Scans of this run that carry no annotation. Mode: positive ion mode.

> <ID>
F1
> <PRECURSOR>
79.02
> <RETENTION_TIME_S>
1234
63.9979, 100.0
79.0212, 79.4
61.0109, 24.7
62.0187, 7.4
62.9902, 3.7

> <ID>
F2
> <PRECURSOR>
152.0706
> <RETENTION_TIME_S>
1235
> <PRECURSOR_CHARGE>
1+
107.0492, 100.0
79.0543, 51.3
152.0707, 35.9
135.0441, 31.8
106.0652, 27.7
53.0390, 23.1
134.0601, 18.4
81.0336, 13.1
109.0285, 9.9
123.0441, 6.1

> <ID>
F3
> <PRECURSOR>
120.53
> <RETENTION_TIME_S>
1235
79.0212, 100.0
63.9979, 54.7
61.0109, 14.1
80.0245, 5.7
62.0187, 4.1

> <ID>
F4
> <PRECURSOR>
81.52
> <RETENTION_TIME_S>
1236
65.9937, 100.0
63.0066, 23.5
64.0145, 7.1
64.9859, 4.2

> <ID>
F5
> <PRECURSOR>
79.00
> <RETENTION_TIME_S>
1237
63.9979, 100.0
61.0109, 23.7
62.0187, 7.3
62.9901, 3.8

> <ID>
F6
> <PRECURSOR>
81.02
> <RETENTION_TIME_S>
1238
65.9937, 100.0
81.0170, 81.2
63.0067, 24.8
64.0145, 7.3
64.9859, 4.0

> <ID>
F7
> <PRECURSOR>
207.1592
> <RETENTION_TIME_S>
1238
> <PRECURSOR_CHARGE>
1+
89.0597, 100.0
57.0702, 52.8
55.0546, 27.0
53.0025, 9.2
101.0961, 8.2
107.0703, 8.0
133.0861, 7.0
83.0855, 6.6
81.0335, 3.4

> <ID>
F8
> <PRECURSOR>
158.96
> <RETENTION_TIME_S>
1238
90.9767, 100.0
79.0213, 86.8
81.0171, 73.5
63.9980, 19.7
65.9937, 17.0
55.9347, 16.0
72.0444, 9.3
61.0109, 8.2
90.9476, 3.3

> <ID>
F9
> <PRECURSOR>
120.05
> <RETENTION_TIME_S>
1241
79.0212, 100.0
63.9979, 48.9
61.0109, 13.4
62.0187, 3.7

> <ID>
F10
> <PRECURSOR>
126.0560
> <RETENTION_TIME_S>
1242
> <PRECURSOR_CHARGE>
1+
85.0294, 100.0
103.0400, 49.6
126.0560, 16.4

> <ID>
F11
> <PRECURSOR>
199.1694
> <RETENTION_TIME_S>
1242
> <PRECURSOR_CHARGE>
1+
69.0700, 100.0
111.1169, 30.8
55.0546, 18.2
53.0026, 10.2

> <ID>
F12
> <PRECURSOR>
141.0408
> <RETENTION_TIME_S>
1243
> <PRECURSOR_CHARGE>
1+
56.9651, 100.0
63.9979, 57.1
62.9902, 26.8
98.9842, 21.7
79.0212, 21.5
95.0603, 15.5
95.0089, 9.6
81.0171, 7.1
86.0035, 6.2
100.0756, 3.5

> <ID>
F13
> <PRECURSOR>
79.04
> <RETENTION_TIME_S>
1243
63.9979, 100.0
61.0109, 23.4
62.0187, 7.1
62.9902, 4.0

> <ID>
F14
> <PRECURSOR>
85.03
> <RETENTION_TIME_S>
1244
85.0293, 100.0
57.0533, 26.1
53.0026, 24.2
76.0395, 15.0
76.0225, 14.8

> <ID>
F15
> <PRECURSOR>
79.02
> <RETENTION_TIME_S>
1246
63.9979, 100.0
79.0212, 78.4
61.0109, 23.3
62.0187, 7.4
62.9901, 4.0

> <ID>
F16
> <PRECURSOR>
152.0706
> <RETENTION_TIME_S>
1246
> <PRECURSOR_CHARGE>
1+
107.0492, 100.0
79.0542, 49.0
152.0707, 33.4
135.0441, 30.8
106.0652, 25.8
53.0390, 23.1
134.0600, 17.0
81.0335, 12.9
89.0386, 7.9
109.0285, 7.6

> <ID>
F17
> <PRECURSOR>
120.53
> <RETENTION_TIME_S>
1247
79.0212, 100.0
63.9979, 51.8
61.0109, 13.9
80.0245, 5.4
62.0187, 3.6

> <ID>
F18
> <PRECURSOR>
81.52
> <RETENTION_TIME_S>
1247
65.9937, 100.0
63.0067, 23.7
64.0145, 7.9
64.9859, 3.9

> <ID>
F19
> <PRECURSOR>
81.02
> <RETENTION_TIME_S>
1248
65.9937, 100.0
81.0171, 79.0
63.0067, 24.0
64.0145, 7.5
64.9859, 3.7

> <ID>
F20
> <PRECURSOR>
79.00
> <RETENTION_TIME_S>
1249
63.9979, 100.0
61.0109, 24.0
62.0187, 7.9
62.9902, 3.6

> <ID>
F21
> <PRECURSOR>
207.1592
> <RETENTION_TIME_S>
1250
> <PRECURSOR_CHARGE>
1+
89.0597, 100.0
57.0702, 66.2
55.0546, 27.6
53.0026, 10.9
101.0962, 9.8
107.0704, 7.6
83.0856, 7.0
59.0495, 3.1

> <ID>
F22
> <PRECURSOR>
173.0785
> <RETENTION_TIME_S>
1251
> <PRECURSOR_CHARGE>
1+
56.0498, 100.0
173.0786, 94.2
57.0576, 28.0
90.9767, 16.3
89.0294, 5.2
98.9841, 5.1
141.0043, 4.7
82.9840, 4.3
97.0564, 4.3
52.9545, 4.2

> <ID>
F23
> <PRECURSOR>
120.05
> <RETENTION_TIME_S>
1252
79.0212, 100.0
63.9979, 50.1
61.0109, 13.4
62.0187, 4.0

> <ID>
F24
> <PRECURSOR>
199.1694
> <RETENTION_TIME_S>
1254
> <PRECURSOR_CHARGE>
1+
69.0700, 100.0
111.1169, 31.3
55.0546, 20.2
53.0026, 12.0
57.0703, 3.2
83.0856, 3.1

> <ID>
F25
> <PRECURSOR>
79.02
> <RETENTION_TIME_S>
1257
63.9979, 100.0
79.0212, 77.5
61.0109, 23.1
62.0187, 7.1
62.9901, 3.6

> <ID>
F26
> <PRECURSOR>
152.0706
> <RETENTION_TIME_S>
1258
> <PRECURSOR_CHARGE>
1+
107.0492, 100.0
79.0542, 49.4
152.0707, 33.1
135.0441, 31.6
106.0652, 25.9
53.0390, 23.6
134.0601, 17.2
81.0335, 11.2
109.0285, 8.0
89.0386, 7.6

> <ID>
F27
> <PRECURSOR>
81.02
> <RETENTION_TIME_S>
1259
65.9937, 100.0
81.0170, 84.4
63.0067, 24.6
64.0145, 8.2
64.9859, 3.8

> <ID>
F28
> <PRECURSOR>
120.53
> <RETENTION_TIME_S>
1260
79.0212, 100.0
63.9979, 49.7
61.0109, 13.3
80.0245, 5.7
62.0187, 3.4

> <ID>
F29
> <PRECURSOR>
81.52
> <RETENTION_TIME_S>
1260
65.9937, 100.0
63.0067, 24.4
64.0145, 7.5
64.9859, 3.7

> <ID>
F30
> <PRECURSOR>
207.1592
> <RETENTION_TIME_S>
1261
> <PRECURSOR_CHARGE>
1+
89.0597, 100.0
57.0702, 50.9
55.0546, 23.1
101.0961, 12.7
83.0855, 8.4
53.0025, 8.1
107.0702, 8.1
133.0860, 6.0
53.0389, 5.9
59.0494, 3.3

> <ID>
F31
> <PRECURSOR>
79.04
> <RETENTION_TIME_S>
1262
63.9979, 100.0
61.0109, 24.2
62.0187, 7.2
62.9902, 3.9

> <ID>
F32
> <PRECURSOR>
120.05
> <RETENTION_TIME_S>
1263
79.0212, 100.0
63.9979, 49.1
61.0109, 12.7
62.0187, 3.7

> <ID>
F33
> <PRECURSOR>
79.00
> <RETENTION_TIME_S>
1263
63.9979, 100.0
61.0109, 24.3
62.0187, 7.4
62.9901, 4.2

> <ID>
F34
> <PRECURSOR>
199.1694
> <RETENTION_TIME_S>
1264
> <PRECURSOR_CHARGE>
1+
69.0700, 100.0
111.1169, 30.5
55.0546, 18.6
53.0026, 9.9

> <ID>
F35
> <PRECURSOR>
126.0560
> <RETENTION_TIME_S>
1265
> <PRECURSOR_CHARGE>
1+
85.0295, 100.0
103.0400, 60.0
126.0559, 17.3
70.0059, 4.5

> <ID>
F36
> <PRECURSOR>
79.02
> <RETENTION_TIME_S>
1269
63.9979, 100.0
79.0212, 76.0
61.0109, 23.6
62.0187, 7.2
62.9901, 3.9

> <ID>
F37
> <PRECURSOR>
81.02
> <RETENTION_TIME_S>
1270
65.9937, 100.0
81.0170, 81.3
63.0067, 23.0
64.0145, 7.2
64.9859, 3.6

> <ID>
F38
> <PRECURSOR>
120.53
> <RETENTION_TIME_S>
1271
79.0212, 100.0
63.9979, 51.8
61.0109, 13.1
80.0245, 5.6
62.0187, 3.8

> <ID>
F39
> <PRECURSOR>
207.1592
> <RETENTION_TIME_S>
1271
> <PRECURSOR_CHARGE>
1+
89.0597, 100.0
57.0702, 59.1
55.0546, 27.9
101.0962, 18.4
53.0025, 7.5
83.0855, 6.4
133.0861, 6.4
81.0336, 5.5
107.0703, 3.5

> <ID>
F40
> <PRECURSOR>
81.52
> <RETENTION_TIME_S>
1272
65.9937, 100.0
63.0066, 24.9
64.0145, 7.7
64.9859, 4.1

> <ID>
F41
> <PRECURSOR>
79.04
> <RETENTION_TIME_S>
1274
63.9979, 100.0
61.0109, 23.9
62.0187, 7.3
62.9901, 3.7

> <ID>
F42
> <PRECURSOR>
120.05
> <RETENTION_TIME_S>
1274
79.0212, 100.0
63.9979, 49.7
61.0109, 14.2
62.0187, 3.9

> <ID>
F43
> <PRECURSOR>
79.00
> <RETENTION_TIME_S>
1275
63.9979, 100.0
61.0109, 23.7
62.0187, 6.9
62.9902, 3.5

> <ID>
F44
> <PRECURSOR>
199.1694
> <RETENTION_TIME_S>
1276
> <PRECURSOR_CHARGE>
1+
69.0700, 100.0
111.1169, 33.3
55.0546, 20.7
53.0026, 10.7
83.0856, 3.8
71.0492, 3.1

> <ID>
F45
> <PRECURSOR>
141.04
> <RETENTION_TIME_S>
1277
56.9651, 100.0
63.9980, 74.2
62.9902, 38.3
98.9842, 23.8
79.0212, 20.6
95.0604, 16.3
81.0170, 7.5
95.0089, 7.0
86.0034, 6.8
74.9753, 5.8

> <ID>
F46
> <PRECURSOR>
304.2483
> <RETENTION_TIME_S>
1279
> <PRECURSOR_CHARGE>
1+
69.0700, 100.0
111.1169, 59.8
55.0546, 17.8
53.0026, 10.1
91.0544, 3.6

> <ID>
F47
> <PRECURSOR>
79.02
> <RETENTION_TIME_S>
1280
63.9979, 100.0
79.0212, 78.3
61.0109, 22.9
62.0187, 6.9
62.9901, 3.6

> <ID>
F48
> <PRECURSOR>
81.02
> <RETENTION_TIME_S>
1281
65.9937, 100.0
81.0170, 80.0
63.0067, 23.5
64.0145, 6.9
64.9859, 4.2

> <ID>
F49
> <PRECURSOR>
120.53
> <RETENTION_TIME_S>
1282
79.0212, 100.0
63.9980, 49.4
61.0109, 12.7
80.0246, 5.6
62.0187, 3.9

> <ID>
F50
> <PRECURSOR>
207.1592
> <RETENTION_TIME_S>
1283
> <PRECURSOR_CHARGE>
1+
89.0597, 100.0
57.0702, 65.8
55.0546, 34.4
101.0962, 12.2
107.0703, 11.4
83.0856, 8.4
53.0026, 7.2
133.0861, 6.3
109.0286, 5.8

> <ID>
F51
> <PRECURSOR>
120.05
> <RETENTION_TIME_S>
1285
79.0212, 100.0
63.9979, 46.2
61.0109, 13.4
62.0187, 3.8

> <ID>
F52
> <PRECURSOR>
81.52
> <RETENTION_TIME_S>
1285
65.9937, 100.0
63.0067, 25.1
64.0145, 7.3
64.9859, 4.5

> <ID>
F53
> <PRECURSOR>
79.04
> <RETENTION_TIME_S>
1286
63.9979, 100.0
61.0109, 23.9
62.0187, 6.9
62.9902, 3.7

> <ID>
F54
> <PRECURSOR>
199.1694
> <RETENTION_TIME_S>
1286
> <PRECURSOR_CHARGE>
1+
69.0700, 100.0
111.1168, 33.1
55.0546, 19.0
53.0026, 9.5
83.0856, 3.6

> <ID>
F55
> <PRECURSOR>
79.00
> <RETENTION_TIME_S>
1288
63.9979, 100.0
61.0109, 23.5
62.0187, 7.5
62.9901, 3.7

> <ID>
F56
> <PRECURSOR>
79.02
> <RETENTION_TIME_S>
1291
63.9979, 100.0
79.0212, 78.1
61.0109, 23.1
62.0187, 7.6
62.9901, 3.5

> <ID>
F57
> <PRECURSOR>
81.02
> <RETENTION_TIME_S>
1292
65.9937, 100.0
81.0171, 79.6
63.0067, 25.1
64.0145, 7.9
64.9859, 3.7

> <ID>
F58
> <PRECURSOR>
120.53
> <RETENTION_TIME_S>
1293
79.0212, 100.0
63.9979, 50.5
61.0109, 13.0
80.0245, 6.1
62.0187, 3.6

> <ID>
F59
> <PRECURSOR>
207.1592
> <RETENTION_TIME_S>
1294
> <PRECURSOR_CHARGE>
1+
89.0597, 100.0
57.0702, 62.8
55.0546, 31.6
101.0961, 11.2
83.0853, 8.3
107.0703, 7.2
133.0858, 6.8
53.0025, 5.8
130.0862, 5.5
81.0334, 5.0

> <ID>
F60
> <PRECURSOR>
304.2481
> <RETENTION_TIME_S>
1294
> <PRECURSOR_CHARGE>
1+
69.0700, 100.0
111.1169, 60.9
55.0546, 18.0
53.0026, 9.8
91.0542, 5.6

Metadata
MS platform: Q Exactive
Study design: Reference metabolite standards were measured by pHILIC and HILIC LC-MS and MS/MS for metabolite identification. Standards were split into three mixtures to limit solubility, co-elution and isomer problems.
Run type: standard
Material: metabolite standard mixture 3 (sugars, organic acids, phosphates, nucleotides)
Method: MS/MS fragmentation, positive mode
Data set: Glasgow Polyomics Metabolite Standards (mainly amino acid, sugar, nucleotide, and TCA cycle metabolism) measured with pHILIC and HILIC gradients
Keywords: Metabolite Standards, Reference Compounds, Amino acids, Sugars, TCA cycle intermediates, pHILIC
